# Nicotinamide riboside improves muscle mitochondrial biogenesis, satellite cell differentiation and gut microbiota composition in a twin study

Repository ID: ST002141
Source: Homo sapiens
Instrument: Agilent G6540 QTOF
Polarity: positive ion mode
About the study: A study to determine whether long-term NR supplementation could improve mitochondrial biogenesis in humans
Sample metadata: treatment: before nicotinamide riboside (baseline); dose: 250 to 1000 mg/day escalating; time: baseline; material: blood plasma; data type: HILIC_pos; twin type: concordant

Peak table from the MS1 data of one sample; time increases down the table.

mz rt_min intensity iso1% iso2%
409.371 3.95 7.6e2 - -
141.066 3.95 7.5e2 - -
203.062 3.95 6.7e2 - -
538.539 3.95 4.3e2 - -
189.053 3.95 4.2e2 - -
483.408 3.96 1.3e3 - -
227.170 3.96 1.1e3 - -
223.217 3.96 7.3e2 - -
251.183 3.96 4.8e2 - -
675.674 3.96 4.6e2 - -
280.238 3.96 4.4e2 - -
688.520 3.96 4.4e2 - -
283.177 3.96 4.2e2 - -
143.118 3.97 9.1e2 - -
300.202 3.97 7.7e2 - -
309.298 3.97 6.3e2 - -
410.344 3.97 4.9e2 - -
395.357 3.98 1.2e3 - -
226.160 3.98 1.0e3 - -
243.287 3.98 6.9e2 - -
557.444 3.98 6.4e2 - -
237.232 3.98 6.1e2 - -
159.112 3.98 5.1e2 - -
197.129 3.98 4.2e2 - -
224.130 3.98 4.1e2 - -
113.107 3.98 4.0e2 - -
139.123 3.99 1.4e3 - -
391.285 3.99 9.2e2 - -
168.122 3.99 8.0e2 - -
217.118 3.99 5.1e2 - -
614.484 4.00 1.6e3 - -
239.150 4.00 9.2e2 - -
378.325 4.00 6.4e2 - -
282.279 4.00 6.0e2 - -
365.342 4.00 4.9e2 - -
136.112 4.01 1.1e3 - -
571.457 4.01 6.9e2 - -
381.341 4.01 5.3e2 - -
234.222 4.01 4.9e2 - -
325.201 4.01 4.0e2 - -
199.129 4.02 8.8e2 - -
453.398 4.02 8.3e2 - -
205.127 4.02 4.8e2 - -
199.181 4.02 4.3e2 - -
256.176 4.03 5.8e2 - -
195.186 4.04 6.7e2 - -
301.250 4.05 6.3e2 - -
266.223 4.06 8.9e2 - -
513.420 4.06 7.8e2 - -
344.225 4.06 4.2e2 - -
204.171 4.07 8.6e2 - -
601.469 4.07 4.9e2 - -
177.142 4.09 7.7e2 - -
60.076 4.09 7.1e2 - -
304.174 4.09 4.8e2 - -
556.441 4.10 1.5e3 - -
238.189 4.10 4.2e2 - -
125.107 4.11 2.2e3 - -
251.184 4.11 7.0e2 - -
111.092 4.11 6.4e2 - -
242.223 4.12 8.4e2 - -
193.143 4.12 6.7e2 - -
707.490 4.12 6.7e2 - -
199.128 4.12 5.2e2 - -
153.138 4.12 5.0e2 - -
679.510 4.13 9.3e2 - -
325.200 4.13 4.7e2 - -
158.154 4.14 9.4e2 - -
394.071 4.14 6.3e2 - -
665.457 4.14 4.0e2 - -
146.092 4.15 7.6e2 - -
181.133 4.15 5.2e2 - -
96.922 4.16 9.0e2 - -
382.377 4.16 6.5e2 - -
122.055 4.16 5.8e2 - -
188.127 4.16 5.2e2 - -
152.071 4.16 4.5e2 - -
175.072 4.17 2.1e3 - -
243.289 4.17 9.4e2 - -
392.291 4.17 4.6e2 - -
62.059 4.17 4.1e2 - -
209.137 4.17 4.1e2 - -
571.461 4.19 9.4e2 - -
336.313 4.19 9.1e2 - -
168.123 4.19 7.7e2 - -
139.050 4.19 4.5e2 - -
98.919 4.19 4.0e2 - -
339.345 4.20 1.1e3 - -
226.158 4.20 9.8e2 - -
497.423 4.20 6.3e2 - -
282.279 4.20 5.2e2 - -
146.119 4.20 5.0e2 - -
538.537 4.20 4.1e2 - -
242.222 4.21 6.1e2 - -
680.515 4.21 6.0e2 - -
199.134 4.21 6.0e2 - -
59.060 4.21 5.9e2 - -
155.118 4.21 5.5e2 - -
150.127 4.21 4.4e2 - -
175.144 4.22 1.1e3 - -
